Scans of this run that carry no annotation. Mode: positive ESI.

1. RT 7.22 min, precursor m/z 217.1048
- 217.103   100
- 112.997   20
- 184.022   15
- 100.986   14
- 133.928   13
- 202.060   13
- 185.095   12
- 147.092   12
- 166.994   11
- 140.009   10
- 192.971   9
- 98.978   8
- 152.975   8
- 162.028   8
- 169.955   8
- 150.976   6
- 189.985   6
- 208.017   6
- 170.830   5
- 174.950   5
- 135.923   5

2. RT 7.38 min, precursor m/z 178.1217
- 178.125   100
- 119.050   23
- 151.986   11
- 136.032   9
- 143.980   9
- 157.069   8
- 135.922   8
- 165.002   8
- 137.988   7
- 149.011   7
- 153.942   7
- 167.023   7
- 91.053   7
- 159.007   6
- 161.045   6
- 98.975   4
- 121.023   4
- 118.911   3

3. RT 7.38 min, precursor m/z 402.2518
- 402.254   100
- 227.156   52
- 372.204   47
- 387.228   35
- 372.238   33
- 228.155   24
- 308.033   17
- 187.141   16
- 343.908   14
- 394.039   14
- 248.140   13
- 182.984   13
- 346.193   13
- 199.099   12
- 368.023   12
- 314.837   12
- 353.004   12
- 258.106   11
- 369.660   11
- 115.962   11
- 212.139   11
- 292.136   11
- 367.209   11
- 386.227   11
- 173.106   11
- 240.955   11
- 381.022   11
- 125.036   10

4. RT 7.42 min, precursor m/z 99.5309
- 87.004   100
- 97.008   74
- 88.005   38
- 77.997   26
- 74.936   22

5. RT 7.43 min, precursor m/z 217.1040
- 217.104   100
- 140.003   29
- 174.954   24
- 137.089   14
- 98.986   11
- 138.060   11
- 131.004   11
- 105.068   10
- 150.961   10
- 152.972   9
- 210.918   9
- 215.120   9
- 116.986   8
- 192.913   8
- 194.988   8
- 136.938   8
- 148.034   8
- 77.039   7
- 162.094   7
- 192.963   7
- 209.987   7
- 156.998   6
- 84.958   5
- 115.962   5

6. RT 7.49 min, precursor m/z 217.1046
- 217.105   100
- 174.954   14
- 98.022   14
- 206.024   12
- 194.110   11
- 195.020   10
- 168.945   10
- 133.972   9
- 156.895   9
- 159.009   9
- 74.962   9
- 115.998   9
- 170.999   8
- 176.952   8
- 198.998   8
- 193.996   8
- 135.927   8
- 148.049   8
- 188.124   7
- 164.945   7
- 167.022   7
- 190.064   7
- 183.100   5
- 191.027   4
- 192.904   4
- 192.953   4

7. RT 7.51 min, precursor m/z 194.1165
- 135.044   100
- 140.954   68
- 167.072   64
- 136.069   45
- 178.990   45
- 153.972   39
- 158.989   39
- 160.063   38
- 169.972   38
- 176.994   38
- 116.968   36
- 95.050   35
- 123.081   34
- 143.834   34
- 153.936   34
- 170.958   34
- 104.991   32
- 146.976   32
- 152.935   31
- 119.044   28
- 133.926   28

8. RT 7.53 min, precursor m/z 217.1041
- 217.105   100
- 149.061   13
- 119.031   12
- 176.977   12
- 159.957   11
- 195.010   10
- 174.886   10
- 134.964   9
- 172.006   9
- 180.107   9
- 139.874   9
- 191.971   9
- 176.066   8
- 155.973   7
- 177.016   7
- 170.904   7
- 189.027   7
- 191.053   7
- 133.930   6
- 98.977   6
- 174.954   6
- 195.046   6
- 156.885   6
- 146.994   6
- 151.981   6
- 153.983   5

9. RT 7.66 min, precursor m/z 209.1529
- 209.154   100
- 125.983   13
- 147.060   10
- 120.943   10
- 143.996   9
- 171.018   8
- 137.982   8
- 191.954   8
- 127.957   8
- 126.986   7
- 149.069   7
- 169.995   6
- 180.060   6
- 175.091   6
- 185.085   6
- 107.068   6
- 133.102   6
- 160.015   5
- 204.059   5
- 198.094   5
- 171.917   5
- 201.016   5
- 83.088   4
- 186.970   4
- 145.046   3

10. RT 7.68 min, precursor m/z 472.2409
- 184.074   100
- 463.234   56
- 463.733   42
- 179.050   29
- 472.242   29
- 308.093   27
- 233.061   14
- 130.052   11
- 76.021   11
- 309.091   9
- 162.019   9
- 464.745   7
- 425.718   6
- 86.095   6
- 462.147   6
- 464.240   6
- 254.999   5
- 168.019   5
- 283.110   5
- 328.392   5
- 350.406   5
- 415.323   5
- 321.003   5
- 436.273   5
- 469.227   5
- 214.860   4
- 356.201   4
- 470.185   4

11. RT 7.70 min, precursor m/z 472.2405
- 184.073   100
- 463.239   49
- 308.096   35
- 463.736   22
- 233.065   16
- 185.078   12
- 364.038   12
- 265.962   11
- 464.230   11
- 179.048   11
- 164.015   9
- 309.103   9
- 422.390   9
- 461.680   9
- 345.090   9
- 82.946   9
- 189.056   9
- 338.189   8
- 347.197   8
- 461.176   8
- 162.016   8
- 212.136   8
- 326.983   8
- 332.983   7
- 453.849   7
- 100.041   7
- 136.038   7
- 409.751   7

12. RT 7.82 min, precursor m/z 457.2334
- 457.239   100
- 184.071   74
- 392.715   36
- 130.050   26
- 397.028   20
- 454.335   18
- 302.940   18
- 377.820   18
- 116.018   15
- 208.185   15
- 454.689   15
- 425.714   15
- 315.109   14
- 112.917   14
- 256.964   14
- 288.950   14
- 369.023   14
- 240.091   14
- 392.909   14
- 441.450   14
- 327.935   13
- 342.758   13
- 343.126   13
- 362.918   13
- 383.700   13
- 412.883   13
- 232.873   13
- 310.915   13

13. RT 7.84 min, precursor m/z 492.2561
- 184.072   100
- 483.247   19
- 308.091   17
- 124.996   14
- 371.686   14
- 401.892   14
- 490.319   13
- 378.454   12
- 183.003   12
- 264.870   11
- 309.087   11
- 342.069   11
- 429.918   11
- 233.059   10
- 484.247   10
- 257.927   10
- 330.133   10
- 255.727   9
- 109.102   9
- 274.975   9
- 295.312   9
- 367.210   9
- 461.963   9
- 191.967   9
- 354.964   8
- 374.965   8
- 76.016   8
- 187.052   8

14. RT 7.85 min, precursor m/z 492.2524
- 184.072   100
- 308.091   42
- 179.047   31
- 483.238   16
- 201.168   13
- 124.999   13
- 295.117   13
- 483.138   13
- 492.257   11
- 195.104   10
- 286.964   10
- 476.002   9
- 451.074   9
- 490.213   9
- 337.203   9
- 365.355   9
- 401.467   9
- 483.698   9
- 483.745   9
- 104.109   8
- 111.115   8
- 207.007   8
- 213.040   8
- 255.897   8
- 485.761   8
- 380.035   8
- 371.381   8
- 478.325   7

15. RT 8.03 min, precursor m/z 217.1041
- 217.104   100
- 158.013   13
- 151.931   13
- 133.941   11
- 174.952   9
- 173.984   8
- 213.984   8
- 193.982   7
- 152.025   6
- 140.002   6
- 162.088   6
- 203.052   6
- 191.923   6
- 115.959   6
- 153.935   6
- 157.888   6
- 177.024   6
- 179.005   6
- 210.924   5
- 192.871   4
- 176.986   4
- 194.985   4
- 194.908   4

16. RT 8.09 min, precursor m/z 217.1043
- 217.104   100
- 135.927   14
- 194.998   12
- 133.928   11
- 194.969   9
- 194.017   9
- 174.977   8
- 205.125   8
- 174.903   7
- 115.956   7
- 177.098   7
- 155.969   7
- 193.001   6
- 207.109   6
- 187.121   6
- 193.921   6
- 187.979   5
- 153.933   4

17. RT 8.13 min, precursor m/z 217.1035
- 217.104   100
- 133.927   10
- 149.010   10
- 174.949   9
- 153.065   8
- 97.989   8
- 129.067   7
- 153.935   7
- 194.971   7
- 210.879   7
- 173.985   6
- 193.922   6
- 139.997   6
- 134.084   5
- 176.026   5
- 132.950   5
- 174.845   5
- 189.041   5
- 189.898   5
- 192.911   4
- 176.952   4

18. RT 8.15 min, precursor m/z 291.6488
- 184.072   100
- 182.910   56
- 192.805   55
- 266.948   55
- 159.027   45
- 181.033   45
- 240.098   45
- 108.043   44
- 177.045   44
- 166.944   42
- 242.260   41
- 112.991   39
- 232.958   39
- 257.979   39
- 267.924   39
- 210.920   38
- 260.835   35
- 267.962   35
- 180.954   34
- 196.033   34
- 232.894   34
- 181.008   32
- 162.906   31
- 115.998   28
- 174.901   28
- 212.036   28
- 159.115   27
- 221.960   25

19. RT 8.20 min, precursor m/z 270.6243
- 136.934   100
- 210.967   69
- 172.955   68
- 118.921   52
- 180.022   37
- 151.089   36
- 187.143   36
- 192.958   36
- 189.096   33
- 213.937   33
- 238.120   27
- 215.933   25
- 240.099   23
- 255.053   23
- 230.244   22
- 186.941   20
- 204.946   20
- 222.948   20

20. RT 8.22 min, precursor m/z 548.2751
- 548.280   100
- 545.343   85
- 184.075   66
- 505.233   59
- 104.107   37
- 546.343   34
- 506.233   20
- 503.194   18
- 185.076   16
- 487.219   13
- 367.193   12
- 520.340   11
- 124.997   9
- 546.258   8
- 526.303   8
- 527.323   7
- 176.992   7
- 485.204   7
- 385.276   7
- 521.191   6
- 195.003   6
- 521.357   5
- 120.967   5
- 146.004   5
- 294.018   5
- 361.275   4
- 425.262   4
- 105.110   4

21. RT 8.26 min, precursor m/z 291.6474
- 88.039   100
- 154.943   77
- 136.934   73
- 184.075   57
- 104.105   51
- 180.949   49
- 255.123   46
- 147.005   44
- 262.121   44
- 95.087   39
- 251.100   36
- 172.948   34
- 139.029   31
- 125.004   30
- 91.054   29
- 211.062   27
- 249.191   27
- 135.079   26
- 185.080   25
- 281.917   25
- 225.938   24
- 283.138   24
- 112.992   23
- 228.981   23
- 232.037   23
- 238.864   23
- 240.115   23
- 89.042   22

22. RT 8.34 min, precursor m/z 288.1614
- 240.103   100
- 184.075   79
- 277.159   79
- 86.099   37
- 241.110   27
- 286.070   27
- 104.113   26
- 267.820   25
- 245.884   24
- 118.923   23
- 286.309   23
- 96.090   22
- 134.059   21
- 185.075   21
- 279.816   21
- 286.160   21
- 146.015   20
- 161.072   20
- 185.937   19
- 187.072   19
- 163.054   18
- 181.920   18
- 193.123   18
- 145.048   18
- 158.904   18
- 267.863   18
- 238.000   17
- 246.142   17

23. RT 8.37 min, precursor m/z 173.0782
- 173.076   100
- 149.938   32
- 131.926   13
- 141.041   12
- 145.994   12
- 149.962   12
- 112.939   11
- 112.978   11
- 125.967   11
- 144.989   11
- 153.003   9
- 149.013   8
- 148.953   7
- 133.928   5

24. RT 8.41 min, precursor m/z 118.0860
- 118.085   100
- 100.111   6

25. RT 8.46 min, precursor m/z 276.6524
- 214.942   100
- 274.015   78
- 151.148   74
- 164.939   66
- 275.130   66
- 197.086   64
- 95.085   60
- 234.145   56
- 239.915   54
- 123.079   52
- 152.902   52
- 179.921   52
- 256.006   52
- 124.995   50
- 158.023   50
- 199.936   50
- 214.989   50
- 268.150   50
- 96.089   48
- 189.003   46
- 196.932   46
- 91.054   44
- 198.962   44
- 251.869   44
- 136.929   42
- 252.891   42

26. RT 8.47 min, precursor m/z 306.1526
- 277.151   100
- 184.072   97
- 136.929   78
- 162.946   53
- 104.107   50
- 267.854   48
- 240.100   47
- 210.966   33
- 258.037   33
- 277.188   31
- 288.158   27
- 304.296   27
- 296.060   27
- 95.082   26
- 145.944   26
- 241.101   26
- 274.137   26
- 276.811   24
- 228.976   24
- 240.026   23
- 166.873   22
- 160.022   21
- 199.937   21
- 285.063   21
- 251.990   21
- 268.156   21
- 272.987   21
- 276.891   21

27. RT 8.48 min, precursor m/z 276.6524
- 240.104   100
- 109.101   92
- 81.095   88
- 258.002   81
- 257.008   75
- 255.998   59
- 223.995   55
- 99.114   52
- 195.007   52
- 174.899   50
- 239.232   50
- 195.945   44
- 188.918   42
- 192.953   42
- 255.975   42
- 229.999   41
- 115.075   38
- 86.098   36
- 149.026   36
- 212.960   36
- 132.004   34
- 198.965   34
- 237.996   34
- 246.990   30
- 99.986   25
- 271.001   25

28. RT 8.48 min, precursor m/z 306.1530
- 184.074   100
- 277.151   90
- 268.148   48
- 180.956   47
- 228.978   43
- 257.039   40
- 162.949   37
- 239.235   36
- 202.894   35
- 82.921   33
- 149.013   31
- 206.056   31
- 136.929   31
- 269.003   27
- 276.764   27
- 298.094   27
- 107.074   26
- 295.139   26
- 306.155   25
- 281.337   24
- 297.129   24
- 149.989   23
- 181.023   23
- 195.934   23
- 256.016   23
- 176.964   23
- 123.118   22
- 295.168   22

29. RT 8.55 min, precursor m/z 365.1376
- 365.135   100
- 203.017   11
- 298.945   11
- 273.949   10
- 266.903   9
- 291.891   9
- 82.946   8
- 235.010   7
- 212.845   7
- 341.676   7
- 362.818   7
- 175.053   7
- 338.982   7
- 80.941   6
- 150.966   6
- 326.982   6
- 267.105   6
- 269.875   6
- 162.990   5
- 347.304   5
- 360.956   5
- 284.808   5
- 161.940   5
- 260.886   4
- 213.046   4
- 341.240   4
- 341.381   4
- 204.997   3

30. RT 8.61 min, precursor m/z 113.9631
- 113.964   100
- 100.946   19
- 103.019   15
- 100.006   15
- 83.061   13
- 80.994   9
- 108.011   7
- 90.950   7

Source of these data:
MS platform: maXis
Study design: Untargeted metabolomics of mouse tissues (feces, cecum, small and fetal intestine, placenta, brain) in a murine model of autism. Dams were given Streptococcus or saline, and PIC or saline control treatments, and offspring and maternal samples were profiled.
Preparation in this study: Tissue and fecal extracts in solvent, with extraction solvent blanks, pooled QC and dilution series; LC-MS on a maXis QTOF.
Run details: run type: pooled QC
Dataset: CalTech murine model autism study
MassIVE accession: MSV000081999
